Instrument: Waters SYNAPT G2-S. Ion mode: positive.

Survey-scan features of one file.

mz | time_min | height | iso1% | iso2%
935.540 | 8.01 | 2.6e5 | 69 | 23
1040.619 | 8.01 | 2.3e5 | 54 | -
979.567 | 8.01 | 2.3e5 | 67 | 21
952.567 | 8.01 | 2.3e5 | 59 | 22
996.593 | 8.01 | 2.0e5 | 56 | -
919.528 | 8.01 | 1.5e5 | 65 | -
875.504 | 8.01 | 1.0e5 | 71 | -
512.268 | 8.01 | 9.5e4 | 62 | -
913.496 | 8.03 | 1.2e6 | 55 | 17
957.522 | 8.03 | 1.1e6 | 58 | 19
929.470 | 8.03 | 5.8e5 | 55 | 24
891.515 | 8.03 | 3.1e5 | 63 | 21
465.235 | 8.03 | 2.4e5 | 57 | -
908.542 | 8.03 | 2.4e5 | 57 | -
633.447 | 8.03 | 1.8e5 | 38 | -
869.471 | 8.05 | 1.3e6 | 52 | 16
825.445 | 8.05 | 1.0e6 | 51 | 14
885.444 | 8.05 | 6.2e5 | 53 | -
841.419 | 8.05 | 4.6e5 | 50 | 22
847.489 | 8.05 | 3.3e5 | 58 | 19
365.142 | 8.05 | 2.6e5 | 20 | -
803.463 | 8.05 | 2.5e5 | 61 | 18
864.515 | 8.05 | 2.5e5 | 56 | -
443.222 | 8.05 | 2.3e5 | 56 | -
820.490 | 8.05 | 1.9e5 | 53 | -
421.209 | 8.05 | 1.6e5 | 55 | -
781.419 | 8.07 | 1.0e6 | 49 | 13
797.393 | 8.07 | 3.6e5 | 50 | 21
759.438 | 8.07 | 2.3e5 | 56 | 16
776.464 | 8.07 | 1.6e5 | 54 | -
715.412 | 8.07 | 1.5e5 | 57 | 17
399.196 | 8.07 | 1.3e5 | 48 | -
867.591 | 8.07 | 8.0e4 | 47 | 21
737.393 | 8.08 | 7.5e5 | 47 | 12
693.368 | 8.08 | 4.7e5 | 43 | 11
753.367 | 8.08 | 2.4e5 | 49 | -
589.422 | 8.08 | 2.2e5 | 35 | 8
649.342 | 8.08 | 2.2e5 | 43 | -
709.342 | 8.08 | 1.3e5 | 47 | -
732.438 | 8.08 | 1.1e5 | 53 | -
671.386 | 8.08 | 9.0e4 | 54 | -
545.396 | 8.10 | 2.5e5 | 31 | 7
823.565 | 8.10 | 1.3e5 | 45 | 15
605.317 | 8.10 | 1.1e5 | 46 | -
665.316 | 8.10 | 8.5e4 | - | -
779.540 | 8.13 | 1.8e5 | 43 | 12
501.370 | 8.15 | 2.6e5 | 30 | 6
735.514 | 8.15 | 2.3e5 | 41 | 11
751.491 | 8.15 | 8.7e4 | - | -
415.038 | 8.16 | 1.0e6 | 17 | 63
419.032 | 8.16 | 8.7e4 | - | -
691.488 | 8.18 | 2.7e5 | 37 | 10
457.345 | 8.20 | 2.4e5 | 25 | -
707.465 | 8.20 | 9.7e4 | 41 | 16
647.463 | 8.21 | 3.0e5 | 36 | 9
663.440 | 8.23 | 1.2e5 | 33 | 15
881.606 | 8.23 | 8.0e4 | 49 | -
603.437 | 8.27 | 3.2e5 | 33 | 8
413.319 | 8.27 | 1.3e5 | 25 | -
837.580 | 8.27 | 1.2e5 | 48 | 14
619.413 | 8.27 | 8.7e4 | 40 | -
793.556 | 8.28 | 1.6e5 | 44 | 12
559.411 | 8.30 | 2.5e5 | 31 | 7
379.157 | 8.30 | 9.4e4 | 21 | -
749.529 | 8.32 | 1.7e5 | 42 | 12
420.183 | 8.33 | 3.9e5 | 24 | 8
438.194 | 8.33 | 9.9e4 | 33 | -
369.293 | 8.33 | 8.2e4 | 23 | -
479.220 | 8.33 | 7.8e4 | 33 | -
461.209 | 8.35 | 2.8e5 | 26 | 8
515.386 | 8.37 | 2.0e5 | 31 | -
705.504 | 8.37 | 1.9e5 | 39 | 8
721.485 | 8.40 | 9.1e4 | - | -
661.478 | 8.42 | 2.1e5 | 35 | 7
471.360 | 8.44 | 1.6e5 | 27 | -
807.570 | 8.47 | 8.4e4 | 45 | -
763.544 | 8.52 | 1.0e5 | 43 | -
573.427 | 8.53 | 1.4e5 | 32 | -
719.518 | 8.55 | 1.1e5 | 50 | -
427.335 | 8.59 | 1.3e5 | - | -
619.412 | 8.59 | 7.8e4 | - | -
529.400 | 8.60 | 1.2e5 | 29 | -
792.580 | 8.67 | 1.9e5 | 57 | -
854.461 | 8.67 | 1.8e5 | - | -
793.423 | 8.69 | 1.4e5 | - | -
631.468 | 8.69 | 1.2e5 | 40 | -
675.493 | 8.69 | 1.2e5 | - | -
921.599 | 8.69 | 8.1e4 | - | -
1045.543 | 8.71 | 2.8e5 | - | -
941.507 | 8.71 | 2.3e5 | - | -
385.174 | 8.71 | 1.9e5 | 29 | -
985.532 | 8.71 | 1.8e5 | 59 | -
782.401 | 8.71 | 1.6e5 | - | -
749.397 | 8.71 | 1.5e5 | - | -
1029.559 | 8.71 | 1.4e5 | 59 | 21
705.372 | 8.71 | 1.4e5 | 37 | -
833.548 | 8.71 | 1.3e5 | - | -
837.449 | 8.71 | 1.0e5 | - | -
371.158 | 8.71 | 9.6e4 | - | -
1073.584 | 8.71 | 9.4e4 | 54 | -
611.346 | 8.71 | 9.4e4 | 50 | -
1133.605 | 8.71 | 9.4e4 | - | -
589.306 | 8.71 | 8.9e4 | - | -
595.374 | 8.71 | 8.5e4 | 40 | -
913.475 | 8.72 | 3.9e5 | - | -
809.430 | 8.72 | 3.7e5 | 45 | 12
737.372 | 8.72 | 3.1e5 | 46 | -
897.484 | 8.72 | 2.0e5 | 79 | -
805.488 | 8.72 | 1.4e5 | - | -
401.148 | 8.72 | 1.3e5 | 37 | -
849.516 | 8.72 | 1.2e5 | - | -
663.447 | 8.72 | 1.1e5 | - | -
655.374 | 8.72 | 8.7e4 | 64 | -
795.521 | 8.72 | 8.6e4 | - | -
825.424 | 8.74 | 3.8e5 | - | -
633.331 | 8.74 | 1.7e5 | 38 | -
766.411 | 8.74 | 1.4e5 | - | -
663.438 | 8.74 | 1.2e5 | - | -
707.471 | 8.74 | 1.1e5 | 53 | -
761.467 | 8.74 | 1.1e5 | - | -
531.379 | 8.74 | 1.0e5 | - | -
504.262 | 8.74 | 9.5e4 | 78 | -
745.496 | 8.74 | 9.5e4 | - | -
793.539 | 8.74 | 8.6e4 | - | -
853.455 | 8.76 | 3.2e5 | - | -
677.357 | 8.76 | 2.0e5 | 47 | -
619.424 | 8.76 | 1.3e5 | - | -
587.442 | 8.76 | 1.1e5 | - | -
578.295 | 8.76 | 1.1e5 | - | -
622.319 | 8.76 | 7.8e4 | 86 | -
507.323 | 8.76 | 7.7e4 | - | -
694.440 | 8.77 | 1.4e5 | - | -
691.487 | 8.77 | 1.3e5 | - | -
575.398 | 8.77 | 1.3e5 | - | -
942.513 | 8.77 | 1.2e5 | 33 | -
600.312 | 8.77 | 1.1e5 | - | -
617.321 | 8.77 | 9.8e4 | - | -
570.302 | 8.77 | 9.6e4 | - | -
534.264 | 8.77 | 9.3e4 | - | -
526.275 | 8.77 | 9.1e4 | 49 | -
556.778 | 8.77 | 7.9e4 | - | -
658.400 | 8.80 | 4.4e5 | 67 | -
650.413 | 8.80 | 4.1e5 | 85 | -
751.492 | 8.80 | 1.1e5 | - | -
683.425 | 8.80 | 8.3e4 | - | -
592.361 | 8.82 | 6.5e5 | - | -
614.374 | 8.82 | 5.9e5 | 63 | -
606.388 | 8.82 | 5.7e5 | 62 | -
584.876 | 8.82 | 3.9e5 | - | -
1161.733 | 8.82 | 3.6e5 | 61 | -
636.388 | 8.82 | 2.8e5 | 64 | -
628.398 | 8.82 | 2.7e5 | 66 | -
1145.758 | 8.82 | 2.4e5 | 62 | -
622.361 | 8.82 | 2.0e5 | - | -
644.374 | 8.82 | 1.0e5 | - | -
590.387 | 8.82 | 7.7e4 | - | -
570.349 | 8.84 | 7.1e5 | 57 | -
562.362 | 8.84 | 6.8e5 | 57 | -
1117.708 | 8.84 | 4.6e5 | 59 | 27
1101.732 | 8.84 | 2.9e5 | 60 | -
578.335 | 8.84 | 2.2e5 | 57 | -
559.884 | 8.84 | 1.8e5 | 67 | -
1029.656 | 8.85 | 6.4e5 | 54 | 24
540.349 | 8.85 | 5.2e5 | 58 | -
548.336 | 8.85 | 5.2e5 | 57 | -
1073.682 | 8.85 | 4.5e5 | 57 | -
1013.681 | 8.85 | 4.2e5 | 55 | -
1057.706 | 8.85 | 2.8e5 | 58 | -
556.323 | 8.85 | 1.5e5 | - | -
518.336 | 8.87 | 7.6e5 | 51 | -
985.631 | 8.87 | 7.3e5 | 52 | 24
496.323 | 8.87 | 6.8e5 | 45 | -
526.323 | 8.87 | 5.8e5 | 58 | -
969.656 | 8.87 | 5.1e5 | 52 | 16
504.310 | 8.87 | 4.6e5 | 58 | -
534.310 | 8.87 | 1.8e5 | - | -
512.298 | 8.87 | 1.3e5 | - | -
543.417 | 8.87 | 8.0e4 | - | -
897.579 | 8.89 | 9.8e5 | 46 | 21
881.604 | 8.89 | 7.4e5 | 47 | -
941.605 | 8.89 | 7.0e5 | 49 | 21
925.630 | 8.89 | 4.9e5 | 50 | 16
474.311 | 8.89 | 3.1e5 | 50 | -
482.299 | 8.89 | 1.9e5 | 54 | -
853.554 | 8.91 | 1.0e6 | 45 | 19
837.579 | 8.91 | 8.4e5 | 45 | 13
452.298 | 8.91 | 2.4e5 | - | -
832.624 | 8.91 | 1.6e5 | - | -
809.529 | 8.92 | 1.1e6 | 44 | 20
793.554 | 8.92 | 9.9e5 | 44 | -
749.528 | 8.92 | 6.3e5 | 42 | -
788.599 | 8.92 | 1.8e5 | - | -
744.573 | 8.92 | 1.2e5 | - | -
600.303 | 8.92 | 9.0e4 | - | -
1025.718 | 8.92 | 7.9e4 | - | -
630.316 | 8.92 | 7.7e4 | - | -
705.502 | 8.94 | 8.9e5 | 37 | -
721.479 | 8.94 | 8.1e5 | 39 | -
765.504 | 8.94 | 6.1e5 | 40 | 21
700.548 | 8.94 | 1.7e5 | - | -
617.452 | 8.96 | 7.2e5 | 35 | -
661.478 | 8.96 | 6.5e5 | 36 | -
634.436 | 8.96 | 1.9e5 | - | -
612.497 | 8.96 | 1.3e5 | - | -
573.427 | 8.97 | 5.5e5 | 32 | -
529.401 | 8.97 | 5.1e5 | 30 | -
568.471 | 8.97 | 8.3e4 | - | -
485.376 | 8.99 | 3.7e5 | 28 | -
441.350 | 8.99 | 2.5e5 | - | -
397.324 | 8.99 | 1.2e5 | - | -
633.443 | 9.03 | 1.7e5 | - | -
1083.760 | 9.04 | 8.3e4 | 63 | -
869.436 | 9.08 | 3.7e5 | 47 | 20
913.462 | 9.08 | 3.4e5 | 50 | 21
825.410 | 9.08 | 3.3e5 | 49 | 20
957.487 | 9.08 | 3.2e5 | 52 | 22
781.384 | 9.08 | 2.8e5 | 46 | 18
765.407 | 9.08 | 2.4e5 | - | -
1001.513 | 9.08 | 2.3e5 | 64 | 27
737.358 | 9.08 | 2.0e5 | 42 | -
413.261 | 9.08 | 1.5e5 | - | -
765.372 | 9.08 | 1.5e5 | 43 | 21
721.346 | 9.08 | 1.4e5 | 45 | 20
1089.565 | 9.08 | 1.4e5 | 56 | 29
809.396 | 9.08 | 1.3e5 | - | -
853.422 | 9.08 | 1.3e5 | 49 | -
693.332 | 9.08 | 1.3e5 | 46 | 18
252.986 | 9.08 | 1.2e5 | - | -
677.322 | 9.08 | 1.2e5 | 34 | -
661.347 | 9.08 | 1.1e5 | - | -
1105.572 | 9.08 | 1.1e5 | 67 | -
897.447 | 9.08 | 1.1e5 | - | -
1046.541 | 9.08 | 1.0e5 | 49 | -
707.468 | 9.08 | 9.8e4 | - | -
649.422 | 9.08 | 9.8e4 | - | -
722.385 | 9.08 | 9.7e4 | - | -
941.473 | 9.08 | 9.2e4 | 48 | -
1133.589 | 9.08 | 9.0e4 | 62 | -
881.475 | 9.08 | 8.3e4 | - | -
1149.597 | 9.08 | 8.3e4 | 73 | -
633.296 | 9.08 | 8.2e4 | 40 | -
693.447 | 9.08 | 8.0e4 | - | -
559.510 | 9.09 | 1.3e5 | 37 | -
421.228 | 9.09 | 1.1e5 | 19 | -
663.446 | 9.09 | 9.9e4 | - | -
550.622 | 9.11 | 3.0e5 | - | -
716.438 | 9.17 | 2.8e5 | 67 | -
708.455 | 9.17 | 2.0e5 | - | -
1141.804 | 9.17 | 7.9e4 | 66 | -
672.414 | 9.19 | 6.3e5 | 68 | -
694.428 | 9.19 | 4.5e5 | 74 | -
686.441 | 9.19 | 3.5e5 | 75 | -
680.402 | 9.19 | 2.6e5 | 70 | -
702.414 | 9.19 | 2.0e5 | - | -
661.950 | 9.19 | 1.6e5 | 85 | -
669.937 | 9.19 | 1.2e5 | - | -
650.403 | 9.21 | 9.1e5 | 69 | -
642.415 | 9.21 | 7.8e5 | 68 | -
664.428 | 9.21 | 5.0e5 | 68 | -
658.389 | 9.21 | 3.4e5 | 68 | -
639.937 | 9.21 | 2.4e5 | 69 | -
647.925 | 9.21 | 1.7e5 | 70 | -
606.377 | 9.23 | 9.8e5 | 62 | -
598.390 | 9.23 | 8.9e5 | 62 | -
628.389 | 9.23 | 8.8e5 | 64 | -
620.403 | 9.23 | 8.0e5 | 65 | -
1189.764 | 9.23 | 6.8e5 | 63 | 30
1173.790 | 9.23 | 3.9e5 | 65 | -
614.365 | 9.23 | 3.4e5 | 64 | -
595.912 | 9.23 | 2.7e5 | 65 | -
617.925 | 9.23 | 2.5e5 | 70 | -
636.878 | 9.23 | 2.0e5 | - | -
603.899 | 9.23 | 1.7e5 | 68 | -
625.912 | 9.23 | 1.6e5 | - | -
584.364 | 9.24 | 9.7e5 | 58 | -
576.377 | 9.24 | 9.2e5 | 60 | -
1145.738 | 9.24 | 8.1e5 | 60 | 28
1129.764 | 9.24 | 4.6e5 | 63 | -
592.352 | 9.24 | 3.1e5 | 59 | -
573.899 | 9.24 | 2.5e5 | 64 | -
581.887 | 9.24 | 1.4e5 | 72 | -
1057.687 | 9.26 | 1.2e6 | 57 | 25
1101.712 | 9.26 | 8.3e5 | 57 | 27
532.352 | 9.26 | 8.3e5 | 56 | -
540.339 | 9.26 | 8.1e5 | 57 | -
562.352 | 9.26 | 7.6e5 | 59 | -
554.364 | 9.26 | 7.3e5 | 56 | -
1041.712 | 9.26 | 6.9e5 | 56 | 19
1085.738 | 9.26 | 4.7e5 | 57 | 21
548.326 | 9.26 | 2.3e5 | 55 | -
551.886 | 9.26 | 1.7e5 | - | -
529.873 | 9.26 | 1.5e5 | 61 | -
559.874 | 9.26 | 9.7e4 | - | -
521.360 | 9.26 | 8.7e4 | - | -
551.349 | 9.26 | 8.3e4 | 26 | -
537.861 | 9.26 | 8.3e4 | - | -
969.636 | 9.28 | 1.3e6 | 51 | 23
1013.661 | 9.28 | 1.2e6 | 54 | 24
997.687 | 9.28 | 7.5e5 | 54 | 18
510.339 | 9.28 | 7.0e5 | 55 | -
518.326 | 9.28 | 6.1e5 | 54 | -
526.314 | 9.28 | 1.5e5 | 58 | -
948.706 | 9.28 | 1.4e5 | - | -
925.610 | 9.29 | 1.7e6 | 49 | 21
909.636 | 9.29 | 1.2e6 | 48 | 15
953.661 | 9.29 | 8.5e5 | 53 | 17
488.326 | 9.29 | 4.7e5 | 53 | -
466.313 | 9.29 | 3.7e5 | 48 | -
904.680 | 9.29 | 2.0e5 | 49 | -
496.815 | 9.29 | 1.7e5 | 46 | -
474.302 | 9.29 | 1.3e5 | 52 | -
881.584 | 9.31 | 1.6e6 | 47 | 20
865.610 | 9.31 | 1.3e6 | 46 | 14
860.655 | 9.31 | 2.2e5 | 49 | -
444.301 | 9.31 | 1.1e5 | - | -
793.534 | 9.33 | 1.6e6 | 42 | 19
837.559 | 9.33 | 1.5e6 | 45 | 20
777.559 | 9.33 | 1.4e6 | 42 | 12
821.585 | 9.33 | 1.2e6 | 45 | 13
772.604 | 9.33 | 2.6e5 | 46 | -
816.629 | 9.33 | 2.2e5 | - | -
749.508 | 9.35 | 1.4e6 | 40 | 18
733.534 | 9.35 | 1.4e6 | 39 | -
728.579 | 9.35 | 2.6e5 | 41 | -
685.427 | 9.35 | 9.2e4 | - | -
645.483 | 9.36 | 1.2e6 | 36 | -
689.508 | 9.36 | 1.1e6 | 37 | -
705.484 | 9.36 | 9.6e5 | 37 | 19
661.458 | 9.36 | 8.8e5 | 36 | 23
640.528 | 9.36 | 2.0e5 | - | -
684.553 | 9.36 | 1.9e5 | - | -
601.457 | 9.38 | 9.2e5 | 34 | -
557.432 | 9.38 | 8.2e5 | 31 | -
617.433 | 9.38 | 5.0e5 | 36 | 23
573.407 | 9.38 | 2.7e5 | 37 | 33
596.502 | 9.38 | 1.4e5 | - | -
513.406 | 9.40 | 5.7e5 | 31 | -
469.381 | 9.40 | 3.4e5 | - | -
425.355 | 9.40 | 1.6e5 | - | -
640.436 | 9.43 | 9.0e4 | 66 | -
677.446 | 9.56 | 7.7e4 | 31 | -
363.972 | 9.65 | 9.1e4 | - | -
661.473 | 9.67 | 9.4e4 | 29 | -
721.382 | 9.70 | 2.3e5 | - | -
781.419 | 9.70 | 1.3e5 | - | -
825.445 | 9.72 | 1.1e5 | - | -
707.471 | 9.72 | 8.3e4 | - | -
744.544 | 9.83 | 2.2e5 | - | -
730.528 | 9.83 | 1.5e5 | 45 | -
792.579 | 9.83 | 1.2e5 | - | -
139.987 | 9.85 | 8.8e4 | - | -
406.167 | 9.87 | 2.2e5 | - | -
125.985 | 9.87 | 1.9e5 | - | -
158.926 | 9.87 | 1.6e5 | - | -
231.905 | 9.87 | 1.6e5 | - | -
232.926 | 9.87 | 1.3e5 | - | -
420.182 | 9.87 | 1.2e5 | - | -
84.959 | 9.88 | 2.9e5 | - | -
238.882 | 9.88 | 1.3e5 | - | -
130.957 | 9.90 | 8.5e4 | - | -
